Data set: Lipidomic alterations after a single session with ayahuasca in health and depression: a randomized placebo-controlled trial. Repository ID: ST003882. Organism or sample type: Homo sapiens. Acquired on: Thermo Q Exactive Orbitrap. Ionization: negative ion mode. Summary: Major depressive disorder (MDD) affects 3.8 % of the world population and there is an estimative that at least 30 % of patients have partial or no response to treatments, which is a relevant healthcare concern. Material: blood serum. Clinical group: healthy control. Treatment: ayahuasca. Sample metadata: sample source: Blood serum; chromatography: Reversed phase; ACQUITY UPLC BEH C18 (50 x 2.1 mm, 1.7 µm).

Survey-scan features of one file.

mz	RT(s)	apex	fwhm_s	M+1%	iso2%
387.2024	38	6.7e4	14	-	-
278.0007	38	3.5e5	18	-	-
115.9208	38	1.2e5	12	-	-
125.0432	39	9.4e4	18	-	-
240.9454	39	6.8e4	8	-	-
435.8610	40	1.5e5	29	-	-
653.2657	40	8.8e4	4	-	-
314.8734	40	8.2e4	19	-	-
205.9891	40	7.5e4	3	-	-
254.9067	40	6.7e4	7	-	-
617.7371	40	3.8e5	5	73	-
302.0103	40	1.2e5	4	-	-
256.9580	40	1.1e5	18	-	-
297.0079	40	8.0e4	10	-	-
282.2522	40	7.1e4	14	-	-
224.0619	41	3.3e5	5	24	-
141.0532	41	3.0e5	12	-	-
474.8540	41	1.7e5	13	-	-
336.9642	41	1.7e5	8	-	-
238.0775	41	1.6e5	5	-	-
194.9399	41	8.1e4	11	-	-
209.9691	42	3.5e5	12	-	-
414.8870	42	2.5e5	12	21	-
158.9754	42	1.4e5	19	-	-
336.9098	42	1.3e5	5	-	-
148.9701	42	1.2e5	8	-	-
276.9430	42	1.2e5	7	-	-
255.9604	42	1.1e5	14	-	-
537.3466	42	9.7e4	5	-	-
387.0263	42	9.6e4	4	-	-
534.8206	42	9.0e4	18	-	-
381.0093	42	8.9e4	7	-	-
305.0236	43	3.3e5	6	-	-
396.9308	43	2.9e5	8	-	-
143.9913	43	9.9e4	8	-	-
418.9130	43	9.3e4	8	-	-
478.9340	43	7.7e4	9	-	-
490.9581	44	8.8e4	3	-	-
169.8338	45	3.6e5	5	-	-
425.0534	45	2.5e5	7	-	-
129.0194	45	2.2e5	7	-	-
171.8317	45	2.1e5	5	-	-
208.9447	45	1.8e5	4	-	-
260.8733	45	1.6e5	6	-	-
251.9810	45	1.5e5	10	-	-
243.1236	45	1.5e5	7	-	-
194.9556	45	1.5e5	6	-	-
357.0074	45	1.2e5	5	-	-
412.7293	45	1.1e5	4	-	-
135.8947	45	1.1e5	4	-	-
217.0717	45	1.1e5	4	-	-
285.2073	45	8.8e4	15	-	-
303.1450	45	8.7e4	12	-	-
387.1661	45	8.6e4	4	-	-
297.1706	45	7.8e4	3	-	-
431.2287	45	6.8e4	12	-	-
191.0198	46	4.4e5	4	-	-
202.9971	46	4.3e5	5	-	-
132.9544	46	3.9e5	4	-	-
192.9586	46	3.8e5	6	-	-
355.0352	46	3.7e5	3	-	-
203.0021	46	3.5e5	4	-	-
212.8774	46	3.4e5	4	-	-
437.1452	46	3.4e5	4	-	-
133.9917	46	3.4e5	4	-	-
230.0170	46	3.2e5	3	-	-
181.0004	46	3.2e5	4	-	-
216.9093	46	3.1e5	3	-	-
165.0055	46	3.0e5	7	-	-
214.8744	46	2.6e5	4	-	-
146.8668	46	2.3e5	3	-	-
318.8319	46	2.2e5	4	-	-
246.9509	46	2.1e5	4	-	-
144.8697	46	2.1e5	4	-	-
352.7736	46	2.0e5	5	-	-
115.0038	46	2.0e5	5	-	-
174.0408	46	1.9e5	3	-	-
567.2083	46	1.9e5	3	-	-
385.1505	46	1.8e5	4	-	-
257.1032	46	1.8e5	6	-	-
140.9864	46	1.7e5	9	-	-
203.0926	46	1.6e5	7	-	-
189.0769	46	1.6e5	4	-	-
183.0160	46	1.6e5	4	-	-
376.7907	46	1.5e5	4	-	-
188.0064	46	1.5e5	4	-	-
162.8391	46	1.4e5	4	-	-
175.0611	46	1.3e5	6	-	-
204.9940	46	1.3e5	4	-	-
194.9276	46	1.3e5	4	-	-
434.7490	46	1.3e5	4	-	-
494.7046	46	1.3e5	3	-	-
199.0109	46	1.3e5	4	-	-
168.9142	46	1.2e5	4	-	-
323.0210	46	1.1e5	5	-	-
244.9656	46	1.1e5	3	-	-
197.8081	46	1.1e5	4	-	-
175.0249	46	1.1e5	4	-	-
229.0176	46	1.1e5	4	-	-
152.9863	46	1.0e5	3	-	-
170.9111	46	9.8e4	4	-	-
252.9149	46	9.6e4	3	-	-
259.1551	46	9.4e4	14	-	-
283.9707	46	7.4e4	7	-	-
245.1394	46	7.1e4	11	-	-
136.8917	46	3.8e5	5	-	-
213.0223	46	3.7e5	4	-	-
292.8181	46	3.6e5	4	-	-
165.0193	46	3.6e5	5	-	-
245.1030	46	3.0e5	5	-	-
136.8632	46	2.9e5	7	-	-
245.0488	46	2.8e5	4	-	-
167.8368	46	2.8e5	6	-	-
215.0924	46	2.8e5	6	-	-
161.0456	46	2.4e5	6	-	-
147.0299	46	2.3e5	7	-	-
231.0874	46	2.3e5	5	-	-
243.0873	46	2.0e5	6	-	-
410.7320	46	1.8e5	4	-	-
259.1188	46	1.7e5	5	-	-
227.0926	46	1.7e5	6	-	-
153.0194	46	1.7e5	5	-	-
507.2232	46	1.7e5	3	-	-
163.0249	46	1.7e5	3	-	-
203.0563	46	1.6e5	5	-	-
281.9735	46	1.6e5	9	-	-
229.1081	46	1.6e5	4	-	-
217.1081	46	1.6e5	7	-	-
227.1289	46	1.5e5	15	-	-
273.0981	46	1.4e5	6	-	-
199.0613	46	1.4e5	3	-	-
528.6464	46	1.3e5	4	-	-
229.1444	46	1.2e5	11	-	-
231.1237	46	1.2e5	4	-	-
213.0769	46	1.2e5	8	-	-
141.0036	46	1.2e5	7	-	-
259.0824	46	1.1e5	5	-	-
562.9971	46	1.1e5	10	-	-
287.1138	46	1.0e5	5	-	-
296.8118	46	1.0e5	4	-	-
329.1607	46	9.5e4	21	-	-
213.1133	46	9.4e4	19	-	-
224.9797	46	9.4e4	4	-	-
289.1295	46	9.3e4	7	-	-
315.1812	46	9.3e4	5	-	-
219.0511	46	8.8e4	6	-	-
383.1537	46	8.6e4	4	-	-
143.0350	46	8.1e4	3	-	-
255.1239	46	7.8e4	20	-	-
375.1665	46	7.5e4	6	-	-
215.0562	46	7.2e4	4	-	-
443.2429	46	7.0e4	5	-	-
131.0350	47	4.4e5	4	-	-
266.8041	47	3.9e5	5	-	-
239.0923	47	3.8e5	4	-	-
176.9007	47	3.3e5	6	-	-
294.8149	47	3.2e5	4	-	-
210.8423	47	2.8e5	4	-	-
149.0455	47	2.4e5	3	-	-
326.7595	47	2.1e5	4	-	-
201.0769	47	2.0e5	9	-	-
231.0333	47	1.9e5	5	-	-
350.7764	47	1.9e5	5	-	-
243.1600	47	1.9e5	6	-	-
468.6906	47	1.8e5	4	-	-
427.0499	47	1.7e5	6	-	-
272.7951	47	1.7e5	4	-	-
133.0142	47	1.5e5	4	-	-
107.0501	47	1.5e5	3	-	-
445.2082	47	1.4e5	5	-	-
324.7625	47	1.4e5	4	-	-
159.0298	47	1.3e5	4	-	-
273.1346	47	1.2e5	7	-	-
219.0875	47	1.2e5	5	-	-
384.7183	47	1.2e5	4	-	-
177.0405	47	1.2e5	7	-	-
444.6738	47	1.1e5	4	-	-
245.0665	47	1.1e5	6	-	-
261.1342	47	1.1e5	10	-	-
178.8976	47	1.0e5	4	-	-
426.0540	47	9.6e4	4	-	-
247.1189	47	8.6e4	4	-	-
345.1556	47	8.3e4	8	-	-
257.1761	47	7.4e4	8	-	-
301.1657	47	7.3e4	36	-	-
271.1915	47	6.8e4	15	-	-
315.1450	48	3.6e5	5	-	-
256.9195	48	3.6e5	7	-	-
171.0662	48	2.8e5	4	-	-
230.9166	48	1.7e5	4	-	-
397.2054	48	1.7e5	3	-	-
181.0507	48	1.6e5	4	-	-
586.6054	48	1.5e5	4	-	-
212.9357	48	1.4e5	5	-	-
258.9164	48	1.2e5	6	-	-
386.7153	48	1.2e5	4	-	-
127.0765	48	1.1e5	7	-	-
301.1291	48	1.0e5	8	-	-
111.0200	48	7.7e4	16	-	-
331.1764	48	7.4e4	15	-	-
290.9058	48	3.8e5	5	-	-
267.1238	48	3.6e5	4	-	-
185.0820	48	3.2e5	7	-	-
178.9632	48	3.1e5	9	-	-
198.9755	48	1.4e5	6	-	-
290.8837	48	1.3e5	4	-	-
362.9817	48	9.3e4	7	-	-
312.9197	48	8.1e4	3	-	-
348.8756	49	3.1e5	3	-	-
271.9848	49	2.0e5	4	-	-
140.9129	49	1.8e5	7	-	-
251.9987	49	1.8e5	4	-	-
137.0357	49	1.7e5	4	-	-
185.0433	49	1.6e5	7	-	-
406.9362	49	1.3e5	8	-	-
350.8500	49	1.3e5	4	-	-
142.9098	49	1.2e5	22	-	-
140.9734	50	2.1e5	9	-	-
117.0558	51	2.3e5	8	-	-
282.9483	51	1.9e5	7	-	-
131.0713	51	1.8e5	9	-	-
159.1026	51	1.8e5	7	-	-
125.9002	51	1.7e5	12	-	-
186.1136	51	1.5e5	5	-	-
141.0088	51	1.5e5	15	-	-
141.0261	51	1.0e5	7	-	-
474.9080	51	8.7e4	36	-	-
163.0764	51	8.3e4	9	-	-
146.0459	51	3.2e5	6	-	-
306.0266	51	1.8e5	28	-	-
149.0607	51	1.5e5	4	-	-
188.8975	51	1.1e5	7	-	-
146.9612	51	7.7e4	4	-	-
241.0568	51	7.6e4	18	-	-
436.8578	51	6.6e4	4	-	-
209.9690	52	3.0e5	7	-	-
474.8540	52	2.2e5	64	-	-
311.1403	52	1.9e5	7	-	-
148.9701	52	1.8e5	7	-	-
228.1605	52	1.4e5	4	-	-
449.1499	52	1.4e5	4	-	-
147.9630	52	1.2e5	7	-	-
263.0126	52	9.6e4	7	-	-
127.8973	52	8.4e4	15	-	-
230.0283	52	8.2e4	6	-	-
431.2284	52	8.2e4	17	-	-
185.1296	52	7.9e4	4	-	-
199.0528	52	7.8e4	24	-	-
116.0798	52	7.7e4	51	-	-
153.0922	52	7.5e4	14	-	-
242.1762	53	3.3e5	6	-	-
103.0401	53	2.6e5	10	-	-
141.0614	53	2.4e5	16	-	-
144.0277	53	1.7e5	5	-	-
297.0080	53	1.5e5	18	-	-
187.1340	53	1.4e5	7	-	-
309.1709	53	1.4e5	4	-	-
178.0954	53	1.2e5	10	-	-
146.9720	53	1.1e5	6	-	-
329.2334	53	1.0e5	6	-	-
351.1340	53	7.3e4	3	-	-
253.0306	53	6.9e4	10	-	-
269.1313	54	4.1e5	4	-	-
375.1787	54	3.7e5	5	18	-
236.1053	54	2.9e5	4	-	-
221.1547	54	2.3e5	4	-	-
101.0608	54	1.7e5	18	-	-
496.8902	54	1.5e5	29	-	-
181.0095	54	1.4e5	30	-	-
220.1466	54	8.8e4	3	-	-
243.1713	54	8.5e4	4	-	-
148.9800	54	7.4e4	3	-	-
274.1047	54	7.3e4	6	-	-
188.0176	54	7.0e4	4	-	-
146.9828	54	2.6e5	4	-	-
478.9340	54	1.7e5	35	-	-
151.0261	54	1.7e5	4	-	-
332.8840	54	1.3e5	9	-	-
201.0382	54	9.3e4	7	-	-
257.0519	54	8.1e4	21	-	-
239.1289	55	3.0e5	7	-	-
262.9896	55	2.4e5	7	-	-
195.1390	55	1.5e5	6	-	-
654.8082	55	1.0e5	17	-	-
136.9360	55	7.6e4	33	-	-
311.2230	55	7.1e4	12	-	-
414.8871	56	3.9e5	66	-	-
418.9672	56	2.1e5	27	-	-
327.0005	56	8.8e4	30	-	-
148.9911	56	8.2e4	6	-	-
616.8233	56	8.0e4	13	-	-
337.9646	56	7.9e4	21	-	-
172.9501	56	7.4e4	8	-	-
379.0549	56	6.7e4	14	-	-
224.0234	56	2.5e5	36	-	-
304.9642	56	1.1e5	64	-	-
261.0595	56	9.5e4	5	-	-
183.0330	56	8.3e4	51	-	-
398.9273	56	8.2e4	16	-	-
247.0137	56	7.0e4	7	-	-
214.8328	56	6.7e4	13	-	-
141.0113	57	4.4e5	29	-	-
243.0621	57	3.0e5	4	-	-
321.0803	57	2.6e5	4	-	-
149.0454	57	2.3e5	4	-	-
306.0579	57	1.9e5	5	-	-
209.0044	57	1.9e5	31	-	-
319.0337	57	1.4e5	11	-	-
345.0154	57	9.2e4	22	-	-
298.9898	57	9.2e4	3	-	-
452.0724	57	8.1e4	5	-	-
419.9129	57	6.8e4	8	-	-
131.0350	58	3.3e5	5	-	-
199.0379	58	2.9e5	5	-	-
279.0389	58	2.4e5	5	-	-
263.0180	58	1.9e5	5	-	-
225.0617	58	1.6e5	5	-	-
125.9002	58	1.4e5	14	-	-
293.0491	58	1.4e5	4	-	-
163.0612	58	1.3e5	6	-	-
125.0244	58	1.1e5	6	-	-
463.0125	58	8.8e4	20	-	-
221.0666	59	3.0e5	8	-	-
140.9716	59	2.2e5	5	-	-
291.0077	59	2.0e5	27	-	-
500.9159	59	1.1e5	21	-	-
373.0105	59	1.1e5	21	-	-
206.0104	59	9.1e4	3	-	-
287.0446	59	8.5e4	46	-	-
340.9668	59	6.7e4	9	-	-
666.0602	59	2.7e5	5	48	-
277.1810	59	1.5e5	5	-	-
135.0314	59	1.3e5	4	-	-
195.0872	59	1.2e5	4	-	-
440.9492	59	1.2e5	24	-	-
114.9363	59	1.0e5	65	-	-
597.2555	59	9.1e4	4	-	-
208.9850	59	9.0e4	4	-	-
168.0301	59	8.8e4	61	-	-
537.3467	59	8.0e4	7	-	-
358.9453	60	2.4e5	32	-	-
467.1922	60	1.7e5	4	-	-
382.9150	60	6.9e4	13	-	-
215.1652	60	6.7e4	35	-	-
181.0718	61	2.3e5	6	-	-
217.0482	61	1.8e5	7	-	-
469.0289	61	1.3e5	18	-	-
169.1235	61	1.1e5	10	-	-
407.1711	61	1.1e5	3	-	-
433.2080	61	7.9e4	11	-	-
244.0671	61	6.6e4	4	-	-
309.1742	62	1.4e5	5	-	-
421.1871	62	1.2e5	5	-	-
213.0557	62	7.6e4	5	-	-
277.1083	63	2.5e5	5	-	-
136.0166	63	1.4e5	8	-	-
396.8764	63	1.2e5	40	-	-
283.1188	63	1.0e5	7	-	-
184.0978	63	7.2e4	13	-	-
357.1556	63	3.4e5	6	30	-
333.1110	63	3.3e5	5	19	41
262.0697	63	1.3e5	5	-	-
435.8609	63	1.1e5	25	-	-
514.3244	63	1.1e5	4	-	-
487.3060	63	9.6e4	4	-	-
817.5788	63	7.7e4	45	-	-
237.1496	63	7.7e4	4	-	-
343.1398	63	7.4e4	6	-	-
274.9718	64	3.7e5	64	-	-
135.0453	64	2.1e5	29	-	-
275.0263	64	1.8e5	63	-	-
140.9129	64	9.4e4	52	-	-
360.1299	64	7.7e4	4	-	-
416.8841	64	7.7e4	33	-	-
467.2866	64	7.2e4	45	-	-
112.0517	65	2.4e5	4	-	-
477.2131	65	2.4e5	6	36	-
393.1719	65	1.6e5	7	-	-
556.8569	65	1.4e5	27	-	-
376.8913	65	1.1e5	62	-	-
334.9929	65	9.7e4	57	-	-
353.1999	65	7.7e4	5	-	-
183.1391	65	7.6e4	7	-	-
236.9923	65	7.0e4	27	-	-
141.0626	65	1.9e5	10	-	-
467.3117	65	1.5e5	5	-	-
246.9942	65	1.1e5	53	-	-
421.2239	65	8.3e4	4	-	-
118.0412	65	7.7e4	80	-	-
213.0257	66	2.1e5	68	-	-
285.0858	66	1.8e5	7	-	-
396.1461	66	1.6e5	6	-	-
139.0231	66	9.2e4	30	-	-
176.9837	66	8.7e4	35	-	-
140.9726	67	2.3e5	12	-	-
216.0041	67	2.2e5	62	-	-
144.0277	67	1.7e5	8	-	-
239.0957	67	9.2e4	32	-	-
158.0611	68	1.8e5	6	-	-
793.3803	68	1.4e5	4	-	-
